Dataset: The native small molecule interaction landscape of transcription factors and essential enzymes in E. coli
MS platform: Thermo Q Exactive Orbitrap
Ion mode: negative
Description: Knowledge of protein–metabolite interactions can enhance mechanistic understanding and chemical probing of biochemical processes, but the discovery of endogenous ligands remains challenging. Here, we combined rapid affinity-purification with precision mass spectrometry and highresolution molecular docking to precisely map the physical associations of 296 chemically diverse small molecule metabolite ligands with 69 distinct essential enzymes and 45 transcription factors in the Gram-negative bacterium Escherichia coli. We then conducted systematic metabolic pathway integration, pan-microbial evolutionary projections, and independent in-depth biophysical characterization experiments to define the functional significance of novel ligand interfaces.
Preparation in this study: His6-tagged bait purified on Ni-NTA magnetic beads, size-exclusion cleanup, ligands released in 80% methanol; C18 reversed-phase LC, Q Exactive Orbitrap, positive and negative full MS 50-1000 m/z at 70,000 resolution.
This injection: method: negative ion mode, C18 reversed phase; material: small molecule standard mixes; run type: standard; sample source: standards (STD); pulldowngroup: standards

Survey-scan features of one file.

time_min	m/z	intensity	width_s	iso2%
6.12	383.173	2.2e4	5	-
6.12	287.150	1.9e4	13	-
6.12	217.144	1.7e4	7	-
6.14	321.204	4.8e4	10	-
6.14	349.275	3.9e4	5	-
6.17	481.389	5.5e4	63	-
6.17	580.841	2.7e4	48	-
6.17	191.918	2.6e4	15	-
6.19	343.285	3.4e4	20	-
6.19	269.045	2.4e4	14	-
6.19	463.379	2.2e4	6	-
6.19	200.858	2.0e4	10	-
6.19	353.199	1.9e4	39	-
6.21	425.240	2.4e4	16	-
6.21	383.208	1.9e4	6	-
6.22	382.895	2.8e4	76	-
6.22	443.263	2.4e4	24	-
6.22	313.202	2.2e4	22	-
6.22	383.244	2.2e4	46	-
6.22	250.145	2.1e4	5	-
6.22	431.192	1.8e4	8	-
6.24	455.410	3.5e4	17	-
6.24	405.265	3.3e4	12	-
6.24	401.291	2.9e4	54	-
6.24	454.398	2.5e4	13	-
6.24	435.224	2.3e4	13	-
6.24	510.891	2.1e4	7	-
6.24	243.946	2.0e4	7	-
6.26	299.176	5.5e4	10	-
6.26	439.162	4.7e4	12	-
6.26	377.192	4.5e4	8	-
6.26	576.863	2.8e4	46	-
6.26	198.931	2.6e4	38	-
6.26	352.920	2.2e4	13	-
6.28	471.240	5.4e4	53	-
6.28	469.353	4.1e4	33	-
6.28	445.181	2.7e4	4	-
6.28	475.219	2.5e4	19	-
6.28	455.264	2.2e4	24	-
6.28	419.228	2.1e4	16	-
6.30	347.220	4.0e4	13	-
6.30	398.372	3.2e4	10	-
6.30	321.174	3.0e4	101	-
6.30	214.152	2.7e4	99	-
6.30	435.260	2.4e4	23	-
6.30	311.295	2.2e4	7	-
6.30	323.169	2.2e4	12	-
6.30	444.230	2.1e4	4	-
6.30	513.231	2.1e4	13	-
6.30	451.256	2.0e4	13	-
6.31	398.335	2.6e4	11	-
6.31	458.320	2.2e4	5	-
6.31	539.431	2.2e4	13	-
6.33	429.339	2.4e4	8	-
6.33	409.077	2.1e4	7	-
6.35	514.893	6.0e4	32	-
6.35	450.882	4.1e4	67	-
6.35	381.113	2.1e4	4	-
6.37	290.964	4.1e4	55	-
6.37	464.898	3.6e4	32	-
6.37	387.166	2.7e4	31	-
6.37	369.127	2.5e4	14	-
6.38	446.905	6.5e4	76	-
6.38	282.936	5.9e4	66	-
6.38	368.889	5.9e4	54	-
6.38	300.902	5.4e4	73	-
6.38	344.936	4.2e4	84	-
6.38	374.928	3.7e4	59	-
6.40	377.218	2.7e4	8	-
6.40	427.306	2.6e4	8	-
6.40	425.239	2.6e4	8	-
6.42	356.940	3.2e4	8	-
6.42	294.953	3.0e4	25	-
6.42	240.928	2.4e4	13	-
6.42	341.223	2.3e4	8	-
6.42	418.910	2.3e4	12	-
6.44	350.923	5.0e4	40	-
6.44	358.951	4.3e4	38	-
6.44	377.272	4.2e4	66	-
6.44	288.953	4.0e4	24	-
6.44	518.870	3.5e4	32	-
6.44	354.309	3.4e4	5	-
6.44	520.909	3.3e4	16	-
6.44	317.197	2.9e4	28	-
6.44	339.182	2.8e4	28	-
6.44	297.170	2.8e4	22	-
6.44	445.208	2.5e4	6	-
6.45	452.922	5.1e4	18	-
6.45	374.906	3.4e4	17	-
6.45	471.332	3.1e4	29	-
6.45	582.880	3.0e4	23	-
6.45	162.967	2.9e4	105	-
6.45	296.890	2.6e4	14	-
6.45	287.186	2.5e4	21	-
6.45	339.217	2.4e4	8	-
6.47	485.348	5.7e4	17	-
6.47	323.186	3.6e4	39	-
6.47	352.255	2.6e4	10	-
6.49	515.247	4.5e4	60	-
6.49	303.232	4.4e4	10	-
